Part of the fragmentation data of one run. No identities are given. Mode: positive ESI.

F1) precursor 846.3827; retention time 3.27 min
mz,intensity
130.045,180
217.080,146
244.092,157
245.077,352
258.117,200
286.138,213
315.128,148
316.148,167
325.163,181
343.168,190
344.146,234
359.125,176
371.188,227
401.168,303
412.164,150
414.190,207
428.219,228
458.183,145
503.243,340
504.255,171
526.246,157
551.226,145
553.239,187
569.214,174
587.229,612
588.238,159
602.311,343
620.851,164
622.258,202
658.268,999
659.266,246
743.363,192
771.357,832
772.354,302
773.358,169
846.375,698

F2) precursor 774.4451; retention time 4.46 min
mz,intensity
117.107,42
126.027,53
255.065,45
256.074,62
258.114,43
260.213,43
313.111,58
337.252,71
355.260,167
462.269,351
462.342,57
463.267,103
464.273,61
480.279,999
481.281,587
482.278,95
483.279,42
488.367,42
498.286,388
499.229,43
499.286,130
500.292,50
516.301,93
517.300,143
518.299,49
639.343,40

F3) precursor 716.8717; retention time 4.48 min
mz,intensity
133.062,215
136.075,253
143.120,813
159.099,205
171.113,999
177.050,224
181.048,205
187.086,205
213.105,224
227.195,221
258.107,227
286.137,528
296.168,272
300.155,314
320.104,218
371.199,375
372.211,253
438.717,224
462.276,234
463.725,250
470.265,327
473.251,243
480.271,685
517.243,211
532.330,234
540.266,221
541.301,288
556.277,247
560.260,250
578.273,224
589.826,256
598.271,227
654.806,237
690.046,218
714.451,224
716.870,247

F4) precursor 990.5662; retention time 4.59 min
mz,intensity
143.117,183
159.119,155
214.066,180
215.135,157
244.207,157
339.286,175
352.181,155
359.155,155
363.201,172
389.811,175
403.199,796
403.255,175
404.201,385
425.316,355
426.317,185
439.334,185
444.285,157
469.324,180
471.260,167
475.295,276
476.281,162
487.337,155
489.307,294
522.033,150
523.365,157
548.573,175
560.385,327
566.254,266
567.264,183
582.953,150
588.378,999
589.372,299
643.311,162
721.306,162
826.446,155
990.558,446

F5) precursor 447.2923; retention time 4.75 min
mz,intensity
91.055,173
103.041,117
116.036,119
121.099,117
123.118,108
132.082,136
133.064,154
135.129,123
137.049,149
137.100,128
138.091,141
146.973,121
155.122,110
157.077,138
167.144,125
168.037,125
171.102,138
188.087,143
191.811,149
203.089,119
215.137,123
222.085,110
268.161,115
271.203,106
276.140,141
282.004,108
290.207,115
297.239,136
323.159,108
337.194,119
358.951,121
366.058,138
418.226,154
428.311,123
445.271,143
447.289,999

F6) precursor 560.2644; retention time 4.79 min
mz,intensity
86.101,219
120.086,310
123.076,139
129.108,134
136.075,141
173.089,148
177.124,122
185.122,136
215.141,141
233.154,134
233.194,162
235.098,127
236.102,125
241.997,125
279.150,167
290.166,146
292.179,146
295.289,120
337.254,350
338.291,141
342.711,127
353.096,174
369.692,172
392.149,162
393.221,122
399.676,148
462.270,444
462.514,132
463.258,143
464.346,153
480.291,122
516.180,183
534.285,134
555.271,181
557.244,129
560.261,999

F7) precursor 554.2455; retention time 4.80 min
mz,intensity
86.099,68
102.061,40
103.055,45
120.108,52
130.069,37
147.115,51
148.005,131
155.103,41
171.120,41
196.080,37
199.151,41
201.145,63
252.066,39
276.149,66
285.325,50
314.168,40
315.081,42
319.233,43
373.240,38
377.246,45
395.262,95
413.271,84
484.246,125
484.281,47
488.297,54
498.119,42
500.113,39
500.206,62
502.249,49
518.230,75
536.232,150
537.250,50
538.276,50
544.548,49
551.309,40
554.247,999

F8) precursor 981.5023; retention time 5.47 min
mz,intensity
86.096,63
104.073,102
145.047,72
147.110,59
147.127,58
151.147,89
176.067,90
214.261,66
233.081,80
247.201,62
273.227,63
274.125,59
284.101,73
300.146,58
327.203,58
381.278,84
423.362,75
440.250,84
487.361,93
513.223,58
557.093,75
571.305,67
609.320,68
617.300,61
626.267,64
639.092,67
659.770,70
711.255,79
715.386,61
795.296,61
798.332,66
839.157,73
895.271,64
972.365,61
978.866,93
981.498,999

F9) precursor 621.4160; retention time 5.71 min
mz,intensity
60.026,172
184.075,156
189.112,130
201.139,134
203.109,150
210.097,116
211.110,123
222.195,114
233.188,286
234.191,150
259.111,121
263.143,105
271.142,134
275.143,156
293.128,139
299.251,110
308.207,123
311.240,110
351.228,134
359.253,123
369.735,114
374.863,127
377.183,110
399.212,148
417.244,116
467.281,105
486.292,123
487.160,114
500.678,170
509.125,114
510.309,121
514.165,114
527.174,125
531.221,107
537.267,110
621.422,999

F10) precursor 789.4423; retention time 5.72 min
mz,intensity
127.091,72
135.939,86
188.153,82
201.125,66
223.145,71
227.171,104
237.132,97
240.170,69
275.080,96
298.149,85
311.194,86
313.048,93
315.134,68
331.071,212
332.073,108
335.882,79
372.170,71
403.204,96
403.261,82
411.244,69
439.226,71
442.389,69
458.262,71
468.158,105
481.361,69
482.363,102
500.367,80
501.274,69
623.043,80
672.994,82
689.342,69
703.347,77
732.421,71
743.431,90
751.655,77
789.438,999

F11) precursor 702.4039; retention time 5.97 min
mz,intensity
84.987,135
117.092,89
128.103,89
132.174,115
158.115,103
170.136,98
184.075,103
222.130,99
222.189,96
229.154,171
230.155,108
233.136,91
259.906,113
260.104,117
281.047,89
290.144,117
333.180,999
334.181,158
339.169,108
353.201,108
355.176,122
361.169,89
414.921,101
435.878,91
446.257,108
449.365,125
474.256,144
475.277,96
485.323,91
495.718,94
497.135,103
499.362,91
518.814,110
533.376,93
637.380,96
679.373,93

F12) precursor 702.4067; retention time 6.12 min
mz,intensity
120.078,128
129.104,112
140.070,124
147.082,148
157.094,110
184.074,196
187.146,144
199.182,122
201.099,128
227.171,138
229.159,116
255.111,110
287.173,196
291.971,110
311.004,126
311.260,110
317.169,130
319.297,126
325.163,124
326.207,122
333.181,999
334.182,202
345.166,118
383.148,110
397.117,122
400.233,114
431.254,126
446.025,112
446.272,204
447.262,110
463.271,122
474.255,218
476.261,122
505.283,114
600.632,122
626.267,126

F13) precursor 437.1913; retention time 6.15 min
mz,intensity
84.046,72
95.089,123
123.082,94
133.089,80
142.074,91
145.027,86
153.059,89
162.013,60
169.015,89
184.085,87
192.058,87
204.883,80
211.167,108
213.023,92
243.176,154
258.155,84
260.088,77
279.060,80
281.099,82
285.103,62
286.979,63
292.982,79
294.910,111
303.114,74
327.231,65
330.255,101
331.256,82
349.351,75
354.060,56
356.950,94
369.153,80
375.135,121
409.158,94
415.244,84
435.321,97
437.190,999

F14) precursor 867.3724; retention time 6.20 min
mz,intensity
437.194,68
453.167,999
454.174,370
455.169,103
456.164,43

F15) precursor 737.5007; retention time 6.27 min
mz,intensity
110.070,119
116.920,101
117.090,261
173.000,115
173.131,140
175.129,179
183.027,121
184.073,148
202.183,121
233.188,107
318.289,101
335.012,97
336.075,101
345.170,109
352.230,103
352.857,103
376.886,103
383.237,99
404.215,111
416.108,111
421.261,109
435.243,105
437.188,154
465.036,183
500.095,115
517.297,101
546.944,123
547.321,103
555.747,101
578.235,107
619.841,107
643.340,109
652.270,134
716.418,105
735.253,111
737.501,999

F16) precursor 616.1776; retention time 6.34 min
mz,intensity
104.055,106
125.100,98
144.062,102
156.085,123
189.103,102
192.144,106
203.004,111
216.870,106
221.083,117
230.108,91
231.092,100
243.887,106
254.166,100
310.833,162
311.166,104
330.162,121
337.272,113
363.288,93
388.172,121
390.023,104
407.476,96
425.273,119
457.241,91
495.266,121
499.029,98
503.890,98
525.258,106
544.024,121
556.920,100
557.161,621
558.065,140
558.258,91
564.229,106
613.125,98
614.180,168
616.179,999

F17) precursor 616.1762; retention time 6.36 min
mz,intensity
97.042,67
104.109,52
152.078,70
165.094,62
189.164,64
195.010,59
239.028,47
271.092,49
292.944,70
320.336,45
325.329,45
335.176,68
357.289,48
361.143,52
364.733,53
366.653,57
371.192,53
373.851,54
383.222,50
417.829,49
435.185,54
458.223,57
485.135,47
517.310,60
522.292,51
527.886,46
555.174,80
556.151,49
557.164,460
557.286,48
558.159,169
559.168,46
560.167,88
598.155,49
614.180,193
616.175,999

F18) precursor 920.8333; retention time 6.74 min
mz,intensity
136.077,571
161.094,539
289.873,380
311.166,404
315.123,547
332.156,579
341.142,396
356.200,412
357.194,698
360.187,412
386.158,484
411.201,373
444.272,412
463.301,642
467.225,380
494.280,444
498.247,380
516.278,619
535.251,380
536.304,484
616.175,516
617.169,690
628.308,380
633.191,373
645.314,999
646.327,619
709.317,420
735.485,404
794.473,436
843.436,396
851.138,452
869.041,373
871.457,373
894.083,389
908.285,460
918.077,396

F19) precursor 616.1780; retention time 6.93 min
mz,intensity
86.103,98
140.094,69
159.119,57
187.149,78
203.126,51
205.163,58
231.213,54
235.129,50
277.165,62
310.262,51
321.173,65
335.173,63
410.189,57
422.213,50
437.303,64
437.345,68
459.272,51
464.934,70
466.302,50
475.195,63
475.227,63
475.442,67
498.231,53
518.262,81
540.429,53
555.163,59
555.205,52
557.162,376
557.578,51
558.166,107
558.233,54
561.504,52
593.135,53
613.328,70
614.186,130
616.179,999

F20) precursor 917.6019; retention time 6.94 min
mz,intensity
184.078,51
248.857,49
265.258,46
277.175,49
310.014,49
319.234,48
339.288,379
340.294,113
420.257,68
421.303,48
425.163,47
433.794,48
438.239,59
438.297,600
438.368,48
439.306,187
451.792,52
460.284,47
462.298,122
462.370,53
462.733,52
476.253,72
476.266,60
480.309,999
480.418,56
481.312,272
482.264,163
482.310,74
482.374,150
496.280,46
498.213,47
529.152,51
614.214,52
691.348,53
808.459,69
859.767,48

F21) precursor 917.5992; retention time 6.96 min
mz,intensity
104.107,121
155.004,105
184.072,140
244.117,129
272.863,125
284.294,109
284.893,107
332.148,121
339.292,734
340.294,202
417.226,117
420.242,144
420.273,148
421.213,125
423.452,113
438.293,528
438.332,259
438.368,115
439.296,251
451.213,111
460.282,109
462.300,305
480.309,999
480.401,160
481.317,417
482.263,490
482.365,380
482.442,121
483.310,123
483.366,202
522.363,166
544.341,172
571.235,115
574.294,127
645.320,109
720.117,133

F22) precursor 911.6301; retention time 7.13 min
mz,intensity
104.104,107
117.091,148
175.127,272
187.072,107
197.016,134
204.096,114
234.191,119
239.105,107
242.281,112
278.135,110
283.023,145
286.152,124
342.160,145
343.289,136
374.205,126
374.243,119
393.206,134
394.322,110
446.307,117
460.303,124
464.252,148
464.314,181
507.901,105
508.279,188
518.094,107
533.349,141
571.373,105
616.171,157
616.245,179
617.217,112
825.081,153
844.425,138
850.489,107
907.678,165
909.533,267
911.634,999

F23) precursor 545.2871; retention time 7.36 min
mz,intensity
106.051,62
110.026,68
110.047,62
118.093,60
120.964,130
141.863,60
155.009,102
161.990,54
173.029,50
186.008,51
189.993,78
195.001,108
207.949,60
207.999,546
306.840,51
325.117,66
341.308,469
342.310,110
349.408,55
360.138,144
365.298,60
411.091,50
442.334,51
443.252,356
444.254,102
461.265,999
462.265,165
477.227,76
478.255,68
483.232,62
487.282,130
495.240,118
499.233,50
507.699,55
530.278,72
534.252,115

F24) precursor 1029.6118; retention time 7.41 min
mz,intensity
184.066,67
216.028,55
262.067,52
341.305,103
342.303,56
361.717,49
377.701,47
421.306,53
424.016,82
446.282,71
451.390,52
460.874,48
461.257,100
464.312,48
482.327,107
483.330,67
485.275,57
494.806,66
504.305,999
505.304,271
506.310,102
508.331,51
526.297,77
527.304,61
527.370,59
542.662,53
546.341,93
546.387,77
548.299,498
548.387,48
549.296,300
550.302,50
570.280,102
573.022,54
695.378,48
897.492,73

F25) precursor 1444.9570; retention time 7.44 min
mz,intensity
302.693,129
341.301,83
380.658,83
429.329,120
481.237,99
482.325,999
482.441,107
483.326,392
484.330,88
504.310,208
508.308,90
520.912,85
524.361,169
525.367,118
526.279,103
526.375,77
536.268,177
546.357,180
547.356,118
620.341,72
624.309,110
673.824,88
761.611,112
785.751,101
800.429,173
963.640,576
964.641,381
965.644,105
965.660,160
985.645,90
1005.711,105
1007.704,96
1039.675,75
1048.597,101
1246.786,94
1248.113,118

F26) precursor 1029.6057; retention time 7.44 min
mz,intensity
104.106,235
105.104,93
106.119,79
142.955,63
184.077,63
336.130,75
367.311,58
412.879,78
437.382,69
443.297,62
461.264,62
461.305,62
482.329,72
487.288,100
488.270,56
490.280,59
504.311,153
505.314,77
506.316,63
515.983,63
524.362,91
526.370,56
527.284,90
531.330,86
543.348,77
546.355,999
546.475,68
547.356,415
548.293,479
549.294,154
549.326,82
550.316,107
604.311,62
780.139,68
786.442,67
914.593,59

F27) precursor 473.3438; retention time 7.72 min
mz,intensity
105.073,103
164.923,55
187.042,78
213.006,49
230.126,97
234.142,87
249.180,49
250.047,90
251.980,52
253.143,47
290.262,47
314.344,47
315.211,84
325.246,81
330.203,68
341.185,59
341.740,63
343.289,94
343.970,65
349.861,57
363.189,75
363.303,78
368.794,82
369.127,62
373.125,80
393.118,50
394.744,108
402.224,50
415.305,50
426.282,55
427.013,69
433.234,47
434.182,62
435.795,74
471.436,84
473.344,999

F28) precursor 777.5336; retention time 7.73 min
mz,intensity
53.976,112
125.017,118
175.127,112
184.072,211
195.129,105
215.176,99
273.201,114
306.840,110
318.200,138
337.239,164
341.299,97
358.367,121
373.278,88
384.246,90
400.292,95
401.833,97
409.206,88
412.951,112
413.076,112
421.290,110
432.729,112
438.713,90
445.345,103
450.275,93
462.920,97
463.215,103
475.272,97
478.163,112
480.260,90
524.406,95
604.648,127
620.618,116
633.095,97
664.235,88
735.204,90
777.531,999

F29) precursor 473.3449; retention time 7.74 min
mz,intensity
105.071,98
113.062,72
121.066,87
124.942,87
135.900,35
163.095,56
166.118,105
175.901,41
191.000,69
208.892,50
213.070,67
243.133,69
276.963,47
340.125,55
341.244,52
344.096,73
358.149,66
371.199,69
375.263,67
382.724,66
397.168,78
402.957,72
403.089,72
406.749,88
414.216,55
414.269,40
417.971,40
418.227,49
419.134,69
425.925,56
437.290,53
458.377,43
471.285,46
471.358,46
473.344,999

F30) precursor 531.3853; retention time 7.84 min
mz,intensity
55.940,79
89.010,96
108.042,92
170.980,158
178.944,122
188.145,96
196.863,113
199.173,90
211.096,81
212.884,128
217.128,124
220.126,116
231.068,130
262.144,94
278.898,77
293.172,109
295.064,111
299.947,139
301.032,92
309.041,98
311.180,128
321.251,120
329.209,83
341.301,208
342.299,88
351.209,101
355.263,86
359.181,107
387.288,124
409.344,122
470.233,88
480.326,105
501.341,98
503.498,98
512.179,107
531.388,999

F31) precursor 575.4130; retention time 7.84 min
mz,intensity
95.084,125
104.108,137
115.032,110
165.158,99
179.180,155
181.091,107
184.076,468
185.009,168
242.210,121
258.114,92
264.269,114
265.120,103
268.100,92
274.082,94
284.265,137
307.230,101
321.236,99
331.029,105
343.241,123
382.965,114
389.199,101
393.344,128
394.342,92
396.302,90
399.327,119
401.746,116
403.225,116
403.381,134
408.869,90
439.776,112
461.280,92
513.321,112
538.175,101
557.366,110
573.348,168
575.410,999

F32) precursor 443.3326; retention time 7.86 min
mz,intensity
105.068,123
113.073,96
123.043,133
138.096,109
149.092,70
159.107,97
181.122,56
187.137,56
194.122,102
216.870,76
259.236,115
260.964,66
265.256,119
275.235,60
302.233,127
312.039,68
314.827,84
315.127,46
324.221,74
337.308,94
357.675,109
361.305,72
387.240,74
399.227,72
399.255,123
406.401,76
440.509,64
443.333,999

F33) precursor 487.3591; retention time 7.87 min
mz,intensity
95.091,37
98.984,74
107.088,69
119.084,61
137.010,39
156.137,62
164.918,46
185.009,45
213.174,32
232.072,29
238.140,47
248.167,32
263.152,52
271.122,43
274.125,34
276.956,37
301.325,65
314.182,61
315.162,60
331.224,45
340.950,60
343.237,67
344.933,38
348.235,33
355.183,54
356.252,38
366.736,82
401.204,65
402.335,62
438.384,38
443.112,33
443.275,32
447.176,30
457.296,61
485.288,101
487.359,999

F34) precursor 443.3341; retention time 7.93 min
mz,intensity
102.975,55
104.073,57
119.086,54
121.104,52
123.052,69
127.017,57
133.108,75
144.062,72
149.060,58
181.128,71
182.025,51
183.129,145
184.042,60
194.048,60
203.174,52
215.252,59
226.142,57
228.131,59
236.995,67
237.114,44
251.104,44
261.144,47
279.171,48
291.123,49
295.190,51
300.922,52
311.191,57
330.339,57
343.243,65
359.185,45
359.332,55
399.235,46
425.290,52
439.455,46
441.315,51
443.334,999

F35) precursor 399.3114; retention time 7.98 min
mz,intensity
79.051,111
96.088,129
97.100,117
105.006,87
105.071,97
110.077,123
111.084,113
117.069,89
122.103,111
128.061,125
131.002,89
131.083,85
135.085,85
141.072,111
143.090,107
154.075,113
155.016,109
159.117,97
167.131,111
171.115,218
172.990,103
175.158,165
184.064,95
192.119,95
197.142,117
213.151,91
273.951,137
293.230,127
295.180,123
297.291,109
307.307,147
311.232,105
337.264,137
356.098,87
366.405,97
399.307,999

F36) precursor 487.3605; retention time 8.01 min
mz,intensity
105.069,80
125.100,71
127.012,82
135.125,90
149.000,44
160.963,76
166.049,109
174.068,70
180.954,60
183.059,48
205.179,64
215.074,54
218.119,78
284.131,62
309.027,70
314.136,58
326.168,54
330.043,40
337.212,67
343.168,51
363.288,64
377.156,47
387.233,58
418.992,84
423.488,58
426.311,58
427.170,82
451.166,38
467.358,38
471.303,32
472.344,64
484.282,39
485.323,54
485.383,80
487.358,999

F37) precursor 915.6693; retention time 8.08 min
mz,intensity
158.923,82
201.124,112
210.221,82
345.229,72
361.161,105
364.170,78
378.287,82
387.189,105
388.081,86
397.235,82
399.233,145
400.726,99
401.263,263
402.268,76
405.287,86
448.063,120
454.965,76
462.270,105
477.393,80
479.158,72
501.264,80
505.926,70
529.507,103
533.325,74
537.396,999
537.476,82
538.396,339
540.395,88
548.288,91
563.280,89
576.347,103
618.411,72
666.588,91
685.348,101
798.989,76
838.483,78

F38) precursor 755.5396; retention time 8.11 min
mz,intensity
135.083,79
150.174,59
184.073,178
209.150,71
243.018,71
247.113,68
259.044,60
275.271,60
279.918,62
313.276,62
318.193,62
338.196,71
343.219,75
355.286,82
369.233,66
376.233,99
377.268,418
378.263,114
397.235,172
397.794,62
398.239,62
399.197,70
399.763,62
400.984,61
401.144,79
401.265,999
401.339,61
402.268,314
404.214,71
411.223,66
454.308,64
567.316,65
574.464,66
582.861,83
691.367,75
694.507,75

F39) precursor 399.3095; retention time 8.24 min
mz,intensity
101.025,173
121.060,117
121.095,134
122.002,108
122.899,53
127.037,147
153.055,180
184.080,97
199.011,143
199.137,117
206.960,64
207.134,104
210.123,108
263.204,157
269.791,104
277.741,60
287.091,108
289.217,104
296.293,113
308.088,131
311.285,101
312.296,127
336.298,101
337.148,78
338.350,113
343.801,90
344.310,64
344.734,99
382.304,71
399.306,999

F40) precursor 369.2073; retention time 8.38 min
mz,intensity
86.103,101
93.068,94
105.071,56
123.118,49
148.120,82
149.007,76
156.175,77
159.122,70
163.146,83
172.990,58
176.002,70
180.944,62
184.936,61
187.070,43
189.177,117
253.112,83
267.742,94
268.266,76
269.132,65
285.188,52
311.306,65
318.293,62
324.323,999
324.748,43
325.060,46
325.135,43
325.332,137
328.099,49
328.189,46
328.794,45
331.236,76
349.334,43
350.245,49
367.106,83
367.300,43
369.210,47

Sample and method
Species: Mus musculus
Instrument: maXis
Preparation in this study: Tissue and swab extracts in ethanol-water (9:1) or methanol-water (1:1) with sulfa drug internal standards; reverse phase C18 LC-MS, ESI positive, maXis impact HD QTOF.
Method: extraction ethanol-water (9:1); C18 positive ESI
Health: healthy
Sex: female
Extract: ethanol-water (9:1)
Genotype: germ free
Study: 3D Germ Free and Specific Pathogen Free Mice
